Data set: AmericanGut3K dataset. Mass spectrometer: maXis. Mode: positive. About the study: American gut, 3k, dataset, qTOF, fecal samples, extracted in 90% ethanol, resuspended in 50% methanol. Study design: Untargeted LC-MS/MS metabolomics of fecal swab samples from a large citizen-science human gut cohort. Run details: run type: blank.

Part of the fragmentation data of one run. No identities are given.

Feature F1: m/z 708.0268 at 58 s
Strong: 602.027, 705.982
Medium: 188.994, 209.892, 212.916, 228.907, 294.935, 381.875, 402.990, 474.010, 477.998, 498.000, 620.987, 622.009, 622.057, 642.863, 644.001, 645.005, 658.000, 660.976, 667.990, 705.223

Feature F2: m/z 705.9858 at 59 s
Strong: 602.022, 644.010, 705.986
Medium: 86.098, 206.976, 331.950, 375.018, 393.969, 398.007, 411.909, 442.787, 443.159, 445.201, 461.003, 518.000, 520.969, 540.998, 556.813, 562.008, 622.033, 685.098, 704.159

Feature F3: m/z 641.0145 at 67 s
Strong: 602.028, 641.010
Medium: 171.166, 250.922, 297.072, 310.009, 312.011, 339.224, 341.026, 355.955, 373.957, 373.978, 380.855, 391.976, 393.957, 410.707, 463.697, 525.950, 541.987, 582.000, 601.452, 630.989

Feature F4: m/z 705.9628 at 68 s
Strong: 602.034, 644.010
Medium: 80.947, 164.985, 226.923, 287.949, 292.992, 307.781, 311.966, 368.926, 448.249, 497.807, 562.588, 582.025, 598.617, 602.660, 645.006, 655.859, 658.846, 689.987, 703.216, 704.009

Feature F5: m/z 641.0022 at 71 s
Strong: 602.031, 641.006
Medium: 259.837, 269.976, 313.851, 328.004, 328.972, 339.223, 376.779, 382.092, 435.985, 437.966, 460.859, 478.003, 513.062, 520.004, 538.020, 542.933, 602.966, 604.039, 634.786, 639.192

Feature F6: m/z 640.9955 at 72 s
Strong: 602.015, 641.003
Medium: 125.032, 131.957, 199.985, 212.913, 262.878, 268.922, 286.938, 308.996, 343.890, 356.075, 390.797, 456.007, 503.382, 503.853, 521.993, 529.467, 539.997, 582.552, 582.989, 603.022

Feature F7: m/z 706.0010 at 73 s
Strong: 602.039, 644.008, 645.012
Medium: 83.020, 86.096, 149.011, 168.015, 224.958, 291.936, 306.820, 344.794, 382.763, 402.347, 430.915, 449.950, 454.831, 498.716, 510.662, 582.019, 603.028, 629.382, 638.648

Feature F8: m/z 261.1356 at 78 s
Strong: 121.065, 142.083, 160.899, 163.029, 172.890, 179.008, 199.167, 203.994, 225.089, 235.043

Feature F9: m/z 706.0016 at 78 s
Strong: 644.011
Medium: 86.058, 176.958, 186.072, 215.000, 288.996, 330.931, 331.949, 380.773, 386.952, 516.973, 518.005, 533.927, 542.003, 568.749, 602.018, 603.021, 622.026, 645.020, 647.115, 685.977, 704.192

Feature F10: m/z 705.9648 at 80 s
Strong: 644.013
Medium: 83.021, 84.910, 129.053, 141.988, 200.980, 243.911, 265.933, 330.958, 390.802, 393.969, 415.961, 429.808, 448.886, 455.996, 505.682, 579.951, 602.028, 603.020, 613.724, 624.217, 685.953

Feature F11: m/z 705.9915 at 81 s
Strong: 602.023, 644.010
Medium: 89.115, 125.993, 206.972, 212.913, 283.928, 309.940, 331.934, 339.228, 356.848, 393.965, 477.812, 490.053, 542.000, 601.691, 638.867, 644.996, 646.027, 663.733, 686.983, 698.337

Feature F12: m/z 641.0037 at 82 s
Strong: 602.023, 641.001
Medium: 168.005, 183.952, 240.866, 248.984, 252.933, 287.947, 289.782, 324.925, 326.851, 363.739, 366.889, 374.898, 401.772, 411.900, 414.953, 435.988, 519.011, 523.252, 582.015, 631.161

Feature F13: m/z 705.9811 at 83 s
Strong: 644.009, 705.981
Medium: 84.910, 239.025, 352.965, 415.026, 455.989, 478.001, 601.977, 602.015, 622.055, 641.014, 644.064, 645.014, 692.198
Weak: 125.990, 338.900, 352.023, 436.045, 644.869, 703.194, 704.197

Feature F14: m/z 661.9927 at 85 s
Strong: 659.979
Medium: 158.958, 243.945, 266.950, 272.913, 289.948, 331.951, 359.255, 363.909, 393.849, 406.016, 407.775, 414.874, 482.936, 484.782, 566.667, 622.030, 638.908, 641.009
Weak: 370.119, 422.738, 577.869

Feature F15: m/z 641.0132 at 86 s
Strong: 371.968, 542.020, 602.021
Medium: 102.091, 288.001, 344.694, 367.277, 392.818, 395.009, 396.874, 409.889, 454.042, 475.994, 480.853, 494.678, 524.026, 556.842, 582.036, 597.956, 599.955, 622.008, 626.849

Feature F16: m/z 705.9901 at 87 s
Strong: 644.008
Medium: 82.942, 86.098, 332.936, 379.794, 441.151, 469.785, 487.190, 491.831, 510.217, 528.899, 537.008, 582.021, 597.962, 602.017, 616.046, 622.025, 645.033, 685.969, 690.035, 703.236, 704.214

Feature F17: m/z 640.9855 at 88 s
Strong: 602.019
Medium: 183.948, 186.934, 207.951, 270.003, 271.019, 277.935, 304.974, 319.040, 327.959, 331.000, 332.934, 348.980, 370.808, 456.989, 522.020, 573.050, 579.794, 618.976, 619.900, 625.788, 634.024

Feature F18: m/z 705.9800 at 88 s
Strong: 602.021, 644.007, 705.976
Medium: 82.945, 90.091, 121.016, 250.938, 288.932, 351.949, 380.226, 386.796, 457.980, 478.993, 557.945, 559.736, 582.022, 603.019, 603.048, 617.406, 655.971, 677.989
Weak: 618.910

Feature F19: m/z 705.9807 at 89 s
Strong: 644.009, 705.982
Medium: 84.961, 195.910, 228.895, 241.086, 247.976, 254.923, 277.953, 298.761, 365.905, 384.900, 411.913, 416.952, 518.013, 530.783, 579.964, 602.029, 639.997, 645.030, 685.966, 686.973

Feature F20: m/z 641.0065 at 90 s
Strong: 518.020, 602.027, 641.011
Medium: 251.981, 254.928, 256.866, 274.882, 286.890, 289.943, 313.220, 318.940, 331.969, 391.035, 441.282, 498.818, 539.943, 581.982, 604.025, 604.783, 617.972, 634.308, 638.939

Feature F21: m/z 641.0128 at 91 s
Strong: 602.019, 641.005
Medium: 121.853, 249.895, 331.962, 372.845, 404.222, 427.285, 446.004, 518.030, 536.962, 540.006, 542.000, 588.152, 595.445, 603.022, 638.169
Weak: 229.922, 247.929, 252.862, 272.973, 393.903

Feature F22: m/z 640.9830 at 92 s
Strong: 146.936, 270.921, 455.987, 582.014, 590.018, 602.024
Medium: 167.936, 184.967, 225.930, 245.986, 248.921, 309.992, 352.000, 510.947, 542.006, 551.806, 557.870, 562.008, 584.140, 603.043, 619.972, 622.015

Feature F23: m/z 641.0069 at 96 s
Strong: 602.019, 641.003
Medium: 221.931, 231.916, 245.960, 270.922, 306.994, 313.992, 393.970, 416.982, 475.992, 481.996, 515.873, 521.997, 547.057, 562.009, 564.758, 566.765, 582.027, 602.109
Weak: 437.972, 541.979

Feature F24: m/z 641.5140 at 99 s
Strong: 215.115, 251.917, 517.994, 520.000, 581.017, 583.014, 602.025, 602.964, 641.509
Medium: 186.962, 225.931, 280.809, 282.971, 312.937, 331.945, 353.952, 365.061, 371.977, 375.228, 399.041, 582.022, 589.526

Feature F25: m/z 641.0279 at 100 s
Strong: 602.016
Medium: 136.920, 169.958, 232.854, 270.000, 331.007, 332.860, 341.032, 347.198, 354.973, 355.821, 372.227, 394.954, 435.987, 452.895, 500.791, 500.979, 518.028, 582.028, 595.838, 610.574, 633.506

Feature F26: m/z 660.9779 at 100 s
Strong: 83.021, 83.049, 164.957, 329.961, 519.989, 545.814, 596.338, 619.962, 622.026, 640.997, 644.018, 650.018, 660.979
Medium: 417.315, 472.802, 515.792, 557.975, 582.004, 586.791, 602.026, 623.357, 635.885

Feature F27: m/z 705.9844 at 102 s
Strong: 602.024, 644.010, 705.981
Medium: 154.019, 172.028, 186.964, 307.877, 330.991, 386.966, 413.920, 424.896, 465.847, 521.996, 545.220, 557.975, 582.019, 601.934, 603.023, 622.033, 645.003, 665.960, 704.212

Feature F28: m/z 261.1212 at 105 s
Strong: 120.959, 195.943, 202.043, 212.955, 213.048, 216.896, 227.033, 235.189, 236.987, 245.107, 259.114

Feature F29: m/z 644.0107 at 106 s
Strong: 644.013
Medium: 602.021, 641.010, 641.505
Weak: 232.840, 262.818, 268.987, 269.930, 271.083, 300.031, 334.874, 405.956, 413.995, 434.971, 455.981, 487.101, 507.851, 582.016, 583.025, 593.200, 635.997, 639.970

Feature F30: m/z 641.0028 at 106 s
Strong: 641.000
Medium: 80.948, 208.966, 248.977, 270.005, 288.936, 311.950, 345.192, 355.241, 429.150, 448.908, 456.000, 486.912, 522.775, 537.862, 542.006, 562.015, 582.009, 602.014, 602.643, 603.028, 623.053
